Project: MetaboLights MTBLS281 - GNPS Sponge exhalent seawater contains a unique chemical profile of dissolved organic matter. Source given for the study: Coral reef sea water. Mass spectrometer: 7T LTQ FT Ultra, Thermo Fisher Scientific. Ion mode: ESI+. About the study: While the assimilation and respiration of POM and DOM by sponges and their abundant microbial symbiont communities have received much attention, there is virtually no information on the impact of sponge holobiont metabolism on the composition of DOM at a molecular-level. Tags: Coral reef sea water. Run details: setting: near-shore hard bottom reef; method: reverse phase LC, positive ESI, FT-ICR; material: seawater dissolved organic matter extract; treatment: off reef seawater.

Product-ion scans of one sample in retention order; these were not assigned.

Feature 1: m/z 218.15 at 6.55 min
strong (>30%): 167.9931 199.9477
medium (5-30%): 126.0875 158.1443 159.0155 172.1924 173.9767 175.9988 177.1372 186.0229 190.0139 200.9921 203.1825 208.9496

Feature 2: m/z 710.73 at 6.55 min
strong (>30%): 692.0818 693.0325
medium (5-30%): 568.1174 598.1462 610.9680 623.0255 647.9603 666.0388 667.4312 673.9187 674.6334 675.4549 681.1727 701.9479

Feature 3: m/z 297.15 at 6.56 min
strong (>30%): 278.1059 279.0853
medium (5-30%): 234.0175 236.1131 237.1709 250.1676 251.0721 252.0721 253.0886 261.0676 265.1913 267.1241 269.1037 279.9767

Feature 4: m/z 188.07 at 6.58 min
strong (>30%): 141.9642 169.9692
medium (5-30%): 125.9756 129.0094 146.0335 159.9927
weak (<5%): 127.9955 156.0771 171.1078

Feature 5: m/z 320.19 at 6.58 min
strong (>30%): 302.1635
medium (5-30%): 176.1352 230.0809 232.0128 248.1221 258.1009 260.1127 262.0678 274.1726 276.1306 284.0001 292.1668 303.0501
weak (<5%): 288.1286

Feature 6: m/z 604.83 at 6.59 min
strong (>30%): 586.0901 587.0834
medium (5-30%): 542.1912 543.1224 544.2875 559.2285 560.1692 561.2996 568.2661 569.0796 578.7351 587.9981 595.2082
weak (<5%): 570.1296

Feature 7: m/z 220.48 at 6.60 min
strong (>30%): 202.0513 203.0949
medium (5-30%): 159.8974 161.0413 164.0675 173.9969 175.0195 176.0571 176.9797 178.0975 178.9566 192.0977 204.0431 204.9726

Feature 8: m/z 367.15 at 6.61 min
strong (>30%): 348.1721 349.1238
medium (5-30%): 305.1540 306.1564 307.2167 320.2526 321.1207 322.2464 323.1396 330.2164 331.0587 350.0859
weak (<5%): 332.1758 337.1387

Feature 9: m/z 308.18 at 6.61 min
strong (>30%): 290.1513 291.0625
medium (5-30%): 220.2634 234.1960 246.1122 247.2117 248.1440 249.1544 262.1301 263.1405 264.1063 272.0203 280.2275 289.2087

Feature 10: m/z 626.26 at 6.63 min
strong (>30%): 608.1333 609.1499
medium (5-30%): 528.2337 537.1768 548.2149 564.0984 567.3066 580.2471 582.1583 590.1518 591.1396 607.5013 616.6769 617.3348

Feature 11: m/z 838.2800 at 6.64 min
strong (>30%): 820.1776
medium (5-30%): 404.0948 418.6829 592.0333 633.7286 696.1246 706.3124 755.1165 794.0468 802.1104 807.3258 810.7324 819.3976 828.6428

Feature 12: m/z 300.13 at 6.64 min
strong (>30%): 281.1910 282.1063
medium (5-30%): 238.1737 239.1079 240.0680 254.0826 255.2138 256.1211 264.0860 265.1999 268.1856 272.2403 283.0581 291.1281

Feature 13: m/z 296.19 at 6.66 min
strong (>30%): 278.0897
medium (5-30%): 232.1137 234.1905 236.0489 238.1180 250.1636 251.0806 252.1080 260.0125 277.1143 279.0233
weak (<5%): 222.0552 261.0719 264.1617

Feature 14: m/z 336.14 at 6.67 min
strong (>30%): 318.1510
medium (5-30%): 120.9776 204.0769 206.0369 274.1800 276.2172 282.1607 290.0820 292.0881 300.1242 304.2136 308.1511 317.1489 319.1327

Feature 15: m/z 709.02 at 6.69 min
strong (>30%): 690.2529 691.1582
medium (5-30%): 562.2643 603.0919 629.1478 645.3757 647.3031 655.2075 663.1031 664.2958 665.2125 673.1741 692.0665 699.8728

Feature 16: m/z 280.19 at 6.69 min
strong (>30%): 262.0955
medium (5-30%): 218.0674 220.1133 234.1320 236.2705 244.1838 248.0367 252.0859 263.1049
weak (<5%): 178.0517 179.9990 221.0208 223.9816

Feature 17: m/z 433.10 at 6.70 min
strong (>30%): 414.1415 415.1095
medium (5-30%): 369.0306 370.1147 371.0950 372.0725 386.2669 387.0843 388.1259 389.1890 396.1324 397.1220 398.0195 416.0934

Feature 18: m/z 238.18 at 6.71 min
strong (>30%): 178.1651 220.0489
medium (5-30%): 138.0011 164.0836 179.1400 180.0645 192.1574 194.1223 196.0985 202.1549 210.1062 221.1127
weak (<5%): 168.1425 195.2196

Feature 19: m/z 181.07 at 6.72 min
strong (>30%): 123.9048 162.9634
medium (5-30%): 137.0128 138.9586 148.9113 150.9244 152.9993 164.0857
weak (<5%): 124.9882 139.9324 153.9729

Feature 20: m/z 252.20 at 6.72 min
strong (>30%): 234.0448
medium (5-30%): 192.0827 206.0310 208.0610 224.0578 235.0556
weak (<5%): 178.1973 190.0843 196.0467 216.1932 217.0803 242.9119

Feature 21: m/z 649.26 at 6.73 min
strong (>30%): 613.1116 631.2021
medium (5-30%): 578.1516 587.3561 589.1148 603.3194 604.0791 605.3062 609.2620 613.8625 619.3155 630.1709 630.6785 632.1325

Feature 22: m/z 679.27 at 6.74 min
strong (>30%): 329.0927 476.0197 532.0869 643.1787 660.2302 661.2264
medium (5-30%): 496.1223 514.2099 591.1161 617.0879 617.9739 635.3470 646.7272 662.2490

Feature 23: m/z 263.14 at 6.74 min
strong (>30%): 245.0807
medium (5-30%): 115.9765 217.1255 218.0399 219.1309 221.1641 233.0773 235.0990 244.0348 246.1001 253.9310
weak (<5%): 189.1198 204.0452 220.1023

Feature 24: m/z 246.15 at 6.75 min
strong (>30%): 199.9779 228.0693
medium (5-30%): 172.0059 186.0583 187.0397 201.0936 202.1175 204.0230 214.1779 215.0382 216.0473 218.1361 229.0438 236.9544

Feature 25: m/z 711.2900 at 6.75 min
strong (>30%): 675.1887 693.0718 694.1043
medium (5-30%): 621.2453 623.2538 629.3259 631.3087 645.3447 649.2722 667.2191 681.2490 698.5682 699.6788 702.1818

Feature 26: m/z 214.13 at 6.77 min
strong (>30%): 112.9334 113.9746 131.0343 131.9638 196.0782
medium (5-30%): 82.9425 94.9828 97.9208 154.0913 158.0277 168.0491 169.0731 186.1578 197.1177

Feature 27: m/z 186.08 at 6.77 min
strong (>30%): 167.9678
medium (5-30%): 125.9748 126.8359 138.0764 139.9451 141.9019 143.9740 158.0964 169.0034
weak (<5%): 114.0669 140.9829 156.0707 177.0560

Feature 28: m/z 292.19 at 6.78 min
strong (>30%): 274.1214 275.0359
medium (5-30%): 177.1252 204.0558 230.0954 232.1124 246.0624 247.0549 248.0728 249.0827 256.0486 260.1078 264.2318 282.9464

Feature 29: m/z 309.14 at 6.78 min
strong (>30%): 290.1078 291.1355
medium (5-30%): 245.1555 247.0805 248.0355 248.9780 262.2228 263.0596 264.1108 265.1815 272.0779 273.0004 292.0651 300.2913

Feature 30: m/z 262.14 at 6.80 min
strong (>30%): 244.1270 262.1400
medium (5-30%): 202.1871 216.1181 218.0948 220.0154 234.1364 243.1015 245.1553 253.1879
weak (<5%): 213.1642 217.1912 219.0712 226.1257

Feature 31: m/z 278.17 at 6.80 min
strong (>30%): 260.1075
medium (5-30%): 204.1867 214.2494 216.1218 218.1534 232.1774 233.1165 234.1292 242.1144 246.0332 250.1115 261.1954
weak (<5%): 174.1215 236.1629

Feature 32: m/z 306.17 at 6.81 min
strong (>30%): 288.1404
medium (5-30%): 242.0441 244.0165 246.1369 248.1305 260.0834 261.1332 262.1399 270.0855 278.2427 287.0342 289.0559
weak (<5%): 232.0951 245.3007

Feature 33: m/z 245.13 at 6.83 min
strong (>30%): 158.0438 199.0882 227.0208
medium (5-30%): 144.9715 184.1646 185.1104 200.0366 201.0726 203.0510 213.0265 217.0708 226.0704 228.1432 235.9338

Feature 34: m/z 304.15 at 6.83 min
strong (>30%): 142.0369 230.1609 258.0787 260.1120 286.1223 287.0013
medium (5-30%): 127.9524 240.0577 242.1026 244.0851 268.0861 274.0683 276.1269 285.1360

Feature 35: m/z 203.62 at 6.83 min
strong (>30%): 125.9525 162.0054 175.0273 176.1785 185.1848 186.1268
medium (5-30%): 128.1134 134.0868 142.9634 157.0102 168.0834 187.0296 188.1163 194.2124

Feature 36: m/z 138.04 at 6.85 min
strong (>30%): 95.9807 96.9284 110.0217 119.9009
medium (5-30%): 71.9593 94.9951 111.0563

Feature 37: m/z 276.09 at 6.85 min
strong (>30%): 258.1154
medium (5-30%): 202.1217 212.1387 214.1366 216.0912 217.1498 230.1321 231.1214 232.0563 234.1594 240.1423 248.2197 257.1718 259.1048

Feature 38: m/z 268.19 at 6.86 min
strong (>30%): 222.1271 250.1201
medium (5-30%): 123.9948 194.2026 206.0742 208.1993 224.0532 232.2142 240.1372 251.0697
weak (<5%): 176.0404 236.0508

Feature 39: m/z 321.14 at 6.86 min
strong (>30%): 303.0884
medium (5-30%): 259.0977 261.1089 275.1592 276.0552 277.2009 285.1532 286.1930 293.0153 304.1413
weak (<5%): 257.0132 262.0568 289.0815 302.1200

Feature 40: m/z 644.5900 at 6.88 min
strong (>30%): 626.0781 627.1075
medium (5-30%): 512.3959 582.1296 599.1158 600.1378 601.2036 608.3671 609.0570 628.2036 635.8363
weak (<5%): 607.7971 622.4597 623.9744

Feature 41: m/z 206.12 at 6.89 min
strong (>30%): 188.0646
medium (5-30%): 160.0733 162.0506 164.0171 171.0546 176.1799 178.0210 188.9595 191.0338
weak (<5%): 146.0413 148.1289 163.0716 175.0528

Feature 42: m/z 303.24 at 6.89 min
strong (>30%): 128.0170 285.1116 286.0932
medium (5-30%): 142.0132 190.1829 230.1321 241.1369 242.1200 244.1120 257.0691 258.1449 259.1452 276.1453 294.0805

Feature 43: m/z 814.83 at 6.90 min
strong (>30%): 770.1462 778.1642 796.0196 796.5650 797.3470
medium (5-30%): 653.8118 667.5690 708.1892 735.3968 737.6134 753.2089 754.3110 784.1221 792.3295

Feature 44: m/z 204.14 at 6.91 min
strong (>30%): 134.9713 169.0005 186.0065 187.0782
medium (5-30%): 92.9475 107.0628 108.9700 112.9213 125.9507 138.0948 144.0981 153.0549 167.9794 176.0531

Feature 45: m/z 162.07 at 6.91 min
strong (>30%): 118.9502 119.8808
weak (<5%): 133.9221 137.8484 143.9495

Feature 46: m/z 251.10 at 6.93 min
strong (>30%): 233.0920
medium (5-30%): 208.0497
weak (<5%): 232.0630

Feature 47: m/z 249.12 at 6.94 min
strong (>30%): 231.0522
medium (5-30%): 152.0689 189.0593 190.0244 203.0483 204.0782 205.1182 207.0278 207.9957 219.1609 221.0177 230.0732 232.1285 239.7563

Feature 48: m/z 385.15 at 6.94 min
strong (>30%): 367.1051
medium (5-30%): 325.0428 339.0667 341.2305 349.0071 357.0679 368.1521 375.8291
weak (<5%): 305.1040 321.1707 323.1263 340.1937 342.1824 353.2422

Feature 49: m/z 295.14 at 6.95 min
strong (>30%): 249.0719 276.2068 277.0579
medium (5-30%): 135.9641 189.0487 191.9793 233.0862 234.1206 235.1543 250.1028 251.0637 258.1429 259.2350 278.0696

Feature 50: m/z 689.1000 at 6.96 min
strong (>30%): 670.1409 671.1136
medium (5-30%): 566.2678 624.7721 626.0935 627.7059 644.2867 645.1806 652.0015 653.1434 654.1169 661.2216 672.2469 679.3040

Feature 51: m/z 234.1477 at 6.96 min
strong (>30%): 216.0315
medium (5-30%): 134.1563 164.0980 174.1460 176.1475 178.1399 188.1024 190.0684 191.1846 192.1088 206.1453 217.0938 225.2017
weak (<5%): 201.9474

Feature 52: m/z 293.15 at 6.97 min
strong (>30%): 274.0918 275.0789
medium (5-30%): 231.0740 232.1279 233.1429 247.1089 248.0471 249.0977 257.1341 263.0346 265.1052 276.0507
weak (<5%): 220.1250 250.0017

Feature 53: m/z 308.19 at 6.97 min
strong (>30%): 290.1877
medium (5-30%): 234.1274 244.1269 246.1602 248.0813 262.0973 263.1090 264.1265 272.1310 289.1047 291.1100
weak (<5%): 204.0319 235.9824 250.2332

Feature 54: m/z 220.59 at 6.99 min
strong (>30%): 202.0317 203.0192
medium (5-30%): 160.0932 161.0289 163.9762 173.9628 174.9831 175.9488 177.1552 178.0424 179.0276 192.0578 193.1352 204.1190

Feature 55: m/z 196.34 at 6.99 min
strong (>30%): 124.0403 153.9875 178.0372 179.0367
medium (5-30%): 95.0166 107.0283 135.9568 150.0009 151.1508 152.0356 155.0246 161.0377 168.1167 169.0892

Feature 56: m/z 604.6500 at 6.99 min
strong (>30%): 586.1595 587.2146
medium (5-30%): 514.0400 542.2451 550.0164 550.9298 555.3234 560.2601 561.2487 568.0923 569.0834 572.0714 573.9907 596.0187

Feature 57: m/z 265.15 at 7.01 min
strong (>30%): 247.0379
medium (5-30%): 166.0276 219.0580 221.0504 237.0348 248.0652
weak (<5%): 205.1838 229.0896 235.0682

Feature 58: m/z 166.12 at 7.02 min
strong (>30%): 104.9566
medium (5-30%): 119.9434 123.9647 148.0833
weak (<5%): 57.9289 138.0739 149.0348

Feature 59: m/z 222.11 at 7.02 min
strong (>30%): 204.0240
medium (5-30%): 175.9790 194.1635 203.1428
weak (<5%): 148.0262 162.0921 178.1098 179.9736 204.9842

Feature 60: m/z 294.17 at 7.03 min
strong (>30%): 276.1633 294.1678
medium (5-30%): 208.1348 230.1962 232.1166 234.1494 236.2304 248.1288 249.1301 250.2087 258.1733 266.2636 275.1698 277.0991
